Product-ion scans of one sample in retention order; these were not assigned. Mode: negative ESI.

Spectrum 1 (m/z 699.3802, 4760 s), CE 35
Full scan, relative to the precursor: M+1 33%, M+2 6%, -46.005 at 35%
#MZ,Abundance
231.2298,2
249.2545,5
279.2693,6
280.2579,3
376.0748,2
429.3002,2
449.3557,3
450.3011,3
461.9333,2
467.4099,4
468.0139,2
537.3939,4
545.3922,4
567.2182,7
586.2741,5
609.7419,3
637.5375,3
653.2287,39
654.3289,100
656.3489,3
670.4600,3
681.4107,10
682.2994,4
683.6673,4

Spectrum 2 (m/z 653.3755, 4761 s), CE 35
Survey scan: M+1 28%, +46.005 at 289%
#MZ,Abundance
235.1467,7
286.9625,3
288.1019,3
305.2166,7
306.0200,5
397.1412,100
398.1373,78
415.2108,39
416.2892,26

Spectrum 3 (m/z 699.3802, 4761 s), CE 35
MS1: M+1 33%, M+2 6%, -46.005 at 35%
#MZ,Abundance
263.7557,3
467.0551,8
553.1447,4
603.6603,5
631.4009,3
642.2811,4
653.9990,6
655.2626,100
657.0663,3
681.1202,8
682.5522,11
683.9368,2
684.9616,2

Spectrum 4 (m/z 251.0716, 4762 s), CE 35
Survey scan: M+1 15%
#MZ,Abundance
80.9163,5
101.0484,6
109.0131,5
117.0271,3
125.0787,9
127.1088,3
131.0342,5
137.0702,49
149.9393,4
151.0617,11
152.9975,15
165.1112,50
166.1609,22
177.2043,4
188.9608,12
194.1528,34
205.1295,10
206.1957,9
207.1491,100
208.1676,14
209.2330,6
214.9990,4
218.0668,4
222.1890,24
223.1660,75
233.2748,66
234.9630,7
236.1315,7

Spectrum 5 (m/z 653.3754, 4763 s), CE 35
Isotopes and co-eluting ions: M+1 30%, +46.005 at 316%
#MZ,Abundance
235.0259,7
287.1144,5
288.1229,3
305.0548,7
306.1081,5
397.1497,100
398.2438,60
415.1368,34
416.2554,22

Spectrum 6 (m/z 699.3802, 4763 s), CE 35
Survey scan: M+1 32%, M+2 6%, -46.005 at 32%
#MZ,Abundance
253.1997,4
279.1239,4
295.0919,7
343.2166,5
356.2258,6
371.3613,10
397.2973,7
399.3593,4
421.1933,11
445.7195,4
450.1761,6
462.5161,6
487.2367,5
538.1226,9
548.6172,4
588.5289,6
615.2696,4
639.6944,3
653.4764,4
655.1392,100
655.7820,9
657.2662,12
665.3150,8
673.3371,5
681.0917,21
682.5916,22
683.5734,18
685.7526,14

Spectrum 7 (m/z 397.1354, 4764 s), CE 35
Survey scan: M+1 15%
#MZ,Abundance
118.9315,5
124.9381,14
130.9317,4
143.0736,23
148.8550,4
160.9594,26
168.9144,11
179.0168,8
216.9387,5
220.9958,15
235.0891,100
245.1131,13
250.7601,9
253.2707,13
263.1696,12
277.1418,24
286.2452,10
287.1526,14
295.3343,7
305.1201,37
311.1995,5
323.2491,37
337.3167,4
343.2352,4
352.1424,4
353.3009,22
361.2728,53
379.2732,68

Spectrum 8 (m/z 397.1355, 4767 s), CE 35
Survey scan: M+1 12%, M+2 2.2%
#MZ,Abundance
113.1253,4
125.0554,10
131.0472,5
143.0405,13
160.8776,15
168.8811,5
179.0200,9
181.0041,2
199.2108,8
217.1261,8
219.2189,2
221.0568,10
226.9957,3
235.1414,100
245.1194,11
253.1383,16
263.0198,3
277.0439,14
286.9884,19
295.1292,4
303.9349,2
305.1764,26
323.2014,20
334.3483,4
351.0172,2
353.2023,12
361.1777,33
379.2023,42

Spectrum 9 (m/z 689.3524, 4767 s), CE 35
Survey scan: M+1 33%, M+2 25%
#MZ,Abundance
234.9134,3
255.3018,6
281.1920,2
287.1633,6
305.3103,5
397.2132,100
415.2196,46
453.4078,4
521.4460,2
581.1029,9
605.0582,6
615.1583,3
625.0339,7
643.2878,5
644.9754,5
653.1776,42

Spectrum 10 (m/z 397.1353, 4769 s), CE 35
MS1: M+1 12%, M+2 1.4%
#MZ,Abundance
119.0102,6
124.9961,13
131.0782,3
133.0136,4
141.0995,6
142.9997,20
160.9711,20
167.0789,8
169.0440,3
171.2155,5
178.8710,14
203.0522,3
217.0626,12
218.9885,6
221.0815,18
235.0721,100
237.1949,7
245.0027,14
253.1705,20
263.0966,8
277.1565,32
283.3104,6
287.0281,24
305.1000,44
323.1870,42
353.3659,9
361.2654,60
379.2357,53

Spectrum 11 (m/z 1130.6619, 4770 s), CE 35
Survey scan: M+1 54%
#MZ,Abundance
475.9962,48
802.3416,72
857.2128,77
867.4255,37
1001.6713,100
1030.4604,24
1093.7074,39
1094.8357,49

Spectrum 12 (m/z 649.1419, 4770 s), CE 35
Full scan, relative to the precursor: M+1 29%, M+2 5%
#MZ,Abundance
423.3070,4
477.2393,2
493.5357,2
549.6208,4
587.2900,2
589.6394,3
605.1053,100
607.1695,2
612.5601,2
617.4600,3
631.9818,3

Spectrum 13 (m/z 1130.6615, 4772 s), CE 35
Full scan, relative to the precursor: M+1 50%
#MZ,Abundance
417.2388,46
446.0443,63
476.3282,75
735.3336,67
787.8923,100
838.4797,96
1012.3669,46
1066.0670,74

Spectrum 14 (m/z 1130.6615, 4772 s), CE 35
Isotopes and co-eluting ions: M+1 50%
#MZ,Abundance
1064.5237,82
1095.1819,43
1111.8871,81
1113.3962,100

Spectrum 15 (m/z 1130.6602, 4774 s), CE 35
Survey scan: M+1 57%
#MZ,Abundance
476.4194,12
803.4850,29
857.2150,13
1028.8567,18
1068.5411,82
1080.7449,100
1094.2860,24
1112.5300,28

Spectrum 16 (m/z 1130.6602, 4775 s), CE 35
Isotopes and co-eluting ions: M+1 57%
#MZ,Abundance
476.4938,60
529.2299,80
822.8256,37
992.7808,34
1014.3137,90
1043.0127,100

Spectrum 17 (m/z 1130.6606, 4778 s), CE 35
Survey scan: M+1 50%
#MZ,Abundance
394.1676,26
476.1436,100
683.5760,23
781.1119,76
1033.7646,21
1095.6199,48
1113.4865,42
1115.7898,21

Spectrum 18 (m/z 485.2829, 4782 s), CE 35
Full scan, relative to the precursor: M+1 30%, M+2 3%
#MZ,Abundance
280.1164,40
281.1494,4
413.2379,7
414.2233,2
421.3874,33
422.4427,11
427.2405,7
428.2538,28
429.2775,36
430.2609,8
455.3620,5
467.3484,4
469.3565,100
470.3248,59
471.3015,8

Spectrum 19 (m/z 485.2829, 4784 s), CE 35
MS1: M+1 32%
#MZ,Abundance
280.1669,47
281.2317,5
386.3304,2
413.3652,11
421.3972,47
422.5005,8
427.3374,5
428.2841,23
429.3016,35
430.3779,8
455.2920,6
467.3511,4
469.2898,100
470.3560,57
471.2989,7

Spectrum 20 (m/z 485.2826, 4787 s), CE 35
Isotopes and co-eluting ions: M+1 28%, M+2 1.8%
#MZ,Abundance
280.1451,50
281.1620,6
372.1788,2
386.2567,3
397.2851,2
413.1219,11
414.2814,3
421.4109,56
422.3951,11
428.3584,29
429.3162,34
430.2636,6
455.3221,5
456.4247,2
467.4922,3
469.3026,100
470.3150,71
471.3828,10

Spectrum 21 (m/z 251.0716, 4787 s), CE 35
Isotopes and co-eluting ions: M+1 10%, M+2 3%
#MZ,Abundance
100.9641,19
125.1139,9
167.2034,10
179.1712,20
189.9521,15
194.0909,18
207.1378,100
208.1814,19
209.1149,8
222.0774,59
223.1227,84
224.2737,7
233.1985,23
234.9734,30

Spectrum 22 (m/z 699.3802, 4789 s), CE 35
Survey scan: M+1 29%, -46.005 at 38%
#MZ,Abundance
279.2283,6
397.1268,5
653.1599,100

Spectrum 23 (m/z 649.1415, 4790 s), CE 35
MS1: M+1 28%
#MZ,Abundance
549.7093,2
561.4254,3
563.1442,3
568.4472,2
585.0603,2
589.5331,4
605.2023,100
630.4478,5
631.4090,7

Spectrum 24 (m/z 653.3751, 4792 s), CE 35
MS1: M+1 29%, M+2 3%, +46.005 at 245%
#MZ,Abundance
235.0812,7
287.0317,6
305.2313,4
397.1854,100
415.1627,42

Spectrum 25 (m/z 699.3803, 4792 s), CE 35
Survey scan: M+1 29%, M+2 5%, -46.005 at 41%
#MZ,Abundance
235.8114,4
278.7915,5
293.1528,6
397.4566,6
402.4030,5
419.7783,3
421.1511,5
436.7845,3
458.3676,3
573.0966,3
582.4340,3
601.7675,3
605.4366,3
639.9153,2
653.1741,4
654.2249,100
681.4744,5
684.7700,6
685.8245,3

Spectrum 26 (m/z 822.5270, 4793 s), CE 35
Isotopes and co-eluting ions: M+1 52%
#MZ,Abundance
761.7236,4
762.4082,100

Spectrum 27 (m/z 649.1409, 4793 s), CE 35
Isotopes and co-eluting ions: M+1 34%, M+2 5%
#MZ,Abundance
561.0319,3
563.1450,2
564.5403,3
584.9835,3
587.1016,2
603.2779,2
605.2079,100
605.8169,4
646.5179,2

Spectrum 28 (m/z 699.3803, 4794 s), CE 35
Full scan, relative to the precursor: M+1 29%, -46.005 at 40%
#MZ,Abundance
277.1618,2
280.2010,5
397.2967,11
436.7614,3
541.7186,2
568.9858,2
591.5163,3
593.2121,3
617.3727,4
619.4089,2
636.4551,2
639.4393,2
641.5403,2
653.1246,100
681.4301,3

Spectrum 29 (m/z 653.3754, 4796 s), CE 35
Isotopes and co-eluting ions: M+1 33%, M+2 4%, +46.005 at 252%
#MZ,Abundance
235.0973,5
305.1925,5
397.2191,100
415.2078,24
553.3856,3
569.0820,3
607.5117,2
632.9960,3
635.3525,3

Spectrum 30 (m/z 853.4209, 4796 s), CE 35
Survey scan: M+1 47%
#MZ,Abundance
300.2142,7
377.2010,9
523.4223,15
588.3033,11
680.0397,14
696.3797,10
700.3180,12
707.2298,24
718.3364,8
720.3470,15
732.6423,9
735.4535,9
736.3080,55
738.3274,18
744.6163,14
750.5061,37
762.2349,7
764.1678,8
774.3884,18
776.1341,12
776.7449,13
792.3813,29
794.2498,19
808.3906,100
810.2868,12
820.2175,13
824.7777,19
836.4204,48

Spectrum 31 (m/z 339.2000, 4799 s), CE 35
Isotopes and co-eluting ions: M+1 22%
#MZ,Abundance
170.0448,4
182.9672,100
184.0913,7
197.0583,5
225.0616,3
226.0752,3
239.0364,5
279.1866,3
295.1903,4
321.2690,14
323.1487,2

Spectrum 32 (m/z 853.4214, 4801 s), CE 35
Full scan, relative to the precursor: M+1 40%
#MZ,Abundance
244.9676,13
473.5482,17
619.8326,13
680.0630,16
692.5720,8
704.7657,15
718.3015,11
722.3320,8
727.9980,7
732.6758,14
736.4371,47
737.6927,8
746.4474,29
750.5053,18
753.8526,11
758.3270,12
774.5697,13
776.3586,75
790.4204,8
792.3156,27
793.7947,17
794.4684,51
806.6969,7
808.3884,38
810.4860,20
826.1360,7
835.4308,22
836.4107,100

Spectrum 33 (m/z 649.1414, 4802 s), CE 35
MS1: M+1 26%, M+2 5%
#MZ,Abundance
269.7641,8
282.9637,4
399.2638,3
447.1770,3
466.5589,5
489.4781,5
491.2239,7
517.3001,4
563.6525,11
574.4310,6
593.4610,4
604.0049,12
606.2131,100
614.2342,10
621.2421,26
630.8354,4
631.7796,22
632.5671,6
647.1443,4

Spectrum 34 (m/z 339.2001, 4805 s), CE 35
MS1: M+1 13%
#MZ,Abundance
170.0421,3
182.9196,100
184.0707,7
197.0615,4
225.2103,3
279.1644,4
295.2698,5
321.3186,16

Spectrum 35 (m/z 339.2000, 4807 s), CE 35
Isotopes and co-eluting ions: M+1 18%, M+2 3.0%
#MZ,Abundance
170.0338,4
182.9807,100
184.1094,8
197.0613,4
225.1172,6
226.0782,5
239.2155,4
275.2721,8
295.1038,7
321.3089,16
323.2061,3

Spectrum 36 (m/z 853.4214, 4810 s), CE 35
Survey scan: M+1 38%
#MZ,Abundance
249.2107,5
423.4326,4
476.9779,5
561.4219,6
595.4264,5
605.3913,5
679.1548,21
699.4255,5
715.6938,5
717.6734,12
719.0432,11
722.9627,5
724.7694,6
731.5375,5
735.4544,37
737.5897,14
745.5317,15
747.4428,8
749.6462,14
761.5585,5
773.4169,19
775.4256,30
791.2182,21
792.8842,8
793.5405,20
809.3634,16
817.1016,26
835.3127,100

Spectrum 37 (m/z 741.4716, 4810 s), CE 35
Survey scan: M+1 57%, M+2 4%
#MZ,Abundance
280.2589,8
281.3195,3
413.4509,6
487.2139,3
505.3379,100
637.0280,3

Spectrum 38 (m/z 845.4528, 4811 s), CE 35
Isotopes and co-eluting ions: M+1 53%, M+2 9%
#MZ,Abundance
277.1900,4
397.1181,2
567.2980,27
585.3586,100
665.4760,3
683.5151,2
781.0513,47
784.1325,3
799.6475,3
800.9772,4
827.4795,13

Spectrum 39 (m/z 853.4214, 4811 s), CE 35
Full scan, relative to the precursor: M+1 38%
#MZ,Abundance
405.2288,18
500.2229,17
512.8921,13
563.6231,51
565.7866,20
575.3030,15
681.3908,18
701.7658,18
715.1165,18
736.6325,20
737.3854,39
753.9849,16
759.5201,47
765.4390,44
773.4619,12
775.6637,72
777.5035,32
781.1494,17
783.3260,15
787.0884,15
793.3112,14
795.7697,22
808.4148,50
809.4935,100
819.2816,23
836.0543,23
836.7917,29
837.6488,48

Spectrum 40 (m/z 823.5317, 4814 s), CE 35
#MZ,Abundance
541.2300,3
567.3491,4
761.4323,4
763.4009,100
769.2359,3
779.0772,4
787.5945,2

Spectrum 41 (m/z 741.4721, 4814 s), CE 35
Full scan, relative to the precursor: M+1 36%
#MZ,Abundance
277.2567,13
279.1663,8
280.2313,3
505.3411,100

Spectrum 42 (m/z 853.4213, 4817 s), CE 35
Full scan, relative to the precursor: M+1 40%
#MZ,Abundance
318.7351,7
353.1908,8
487.2222,12
536.5361,10
563.1287,13
585.6254,11
678.2156,10
679.4013,14
704.9923,15
717.4731,30
719.3994,15
735.6133,12
737.5047,36
747.3081,10
749.4269,24
753.3426,9
755.2822,12
757.4828,8
761.2145,11
773.4532,19
775.5096,53
778.9713,17
791.1993,17
793.4300,14
809.6738,12
817.2279,16
825.4529,20
835.2845,100

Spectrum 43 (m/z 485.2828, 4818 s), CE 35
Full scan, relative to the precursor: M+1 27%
#MZ,Abundance
265.0320,3
280.2151,56
281.1276,8
365.4028,2
372.4050,3
386.3927,6
413.4050,6
414.3929,3
421.4580,60
422.4909,19
428.1859,44
429.3316,35
430.3968,5
449.2708,4
455.3383,8
467.4519,6
469.3318,100
470.3309,77
471.3847,11

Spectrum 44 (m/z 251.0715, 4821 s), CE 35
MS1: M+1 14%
#MZ,Abundance
105.1202,8
177.0723,5
190.9835,7
194.2182,20
205.9297,7
207.2516,37
207.8806,16
209.1234,18
220.9092,5
222.1403,31
223.1465,100
233.1189,8
235.1503,21
236.1752,4

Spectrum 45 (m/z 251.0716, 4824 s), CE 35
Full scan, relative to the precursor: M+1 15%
#MZ,Abundance
151.0046,22
161.1734,28
166.9618,10
177.9306,15
182.1235,21
192.9977,29
194.0073,68
207.1467,100
208.1401,91
209.1376,46
214.8112,27
222.1923,40
223.0075,97
224.1660,11
233.1048,33
235.2440,56

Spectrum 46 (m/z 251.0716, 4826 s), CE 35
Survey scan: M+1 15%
#MZ,Abundance
101.0831,9
104.9219,8
163.0089,29
171.0567,17
175.0740,11
188.7889,16
194.9183,15
207.0700,76
208.1854,100
209.2109,25
222.1967,46
223.1219,92
233.0995,33

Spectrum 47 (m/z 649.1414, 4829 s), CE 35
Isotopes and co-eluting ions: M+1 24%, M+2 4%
#MZ,Abundance
231.0515,2
279.2939,3
296.0733,3
297.2527,2
313.3069,2
504.4396,4
505.2484,4
521.0733,2
559.1855,3
564.2159,17
565.0374,3
570.2872,3
583.5178,3
587.4372,2
588.4513,5
603.2844,5
604.5825,15
605.3012,100
631.3220,8

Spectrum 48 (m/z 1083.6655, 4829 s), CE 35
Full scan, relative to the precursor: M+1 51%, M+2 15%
#MZ,Abundance
491.8257,23
505.3337,15
563.4945,100
564.2412,98
583.2070,52
711.0963,37
750.1179,10
751.3773,24
781.8306,38
808.1735,24
889.2113,25
919.1134,27
995.5781,8
1003.4463,15
1023.7019,45

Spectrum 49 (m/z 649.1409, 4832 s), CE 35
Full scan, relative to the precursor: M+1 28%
#MZ,Abundance
504.5158,3
563.1381,3
564.2343,19
605.1608,100

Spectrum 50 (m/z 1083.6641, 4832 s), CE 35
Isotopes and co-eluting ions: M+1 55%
#MZ,Abundance
517.2980,25
563.3588,100
564.6007,88
751.4604,56
752.2540,37
875.2140,96
889.5078,53
921.7660,71
1021.5151,68
1033.6912,63
1047.0331,57
1053.2773,59

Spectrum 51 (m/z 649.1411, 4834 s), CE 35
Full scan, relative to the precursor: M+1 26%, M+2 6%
#MZ,Abundance
461.1738,2
504.3051,11
531.1015,2
564.1586,40
565.1316,2
587.8933,3
605.2394,100
619.2872,8
626.5949,3
630.2579,4

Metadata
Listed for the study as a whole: Petroselinum crispum, blank sample
MS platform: LTQ-FT (Thermo Fisher Scientific)
Sample: organism: Petroselinum crispum; cultivar: Paramount; tissue: shoot
Study: LC-MS analysis of parsley
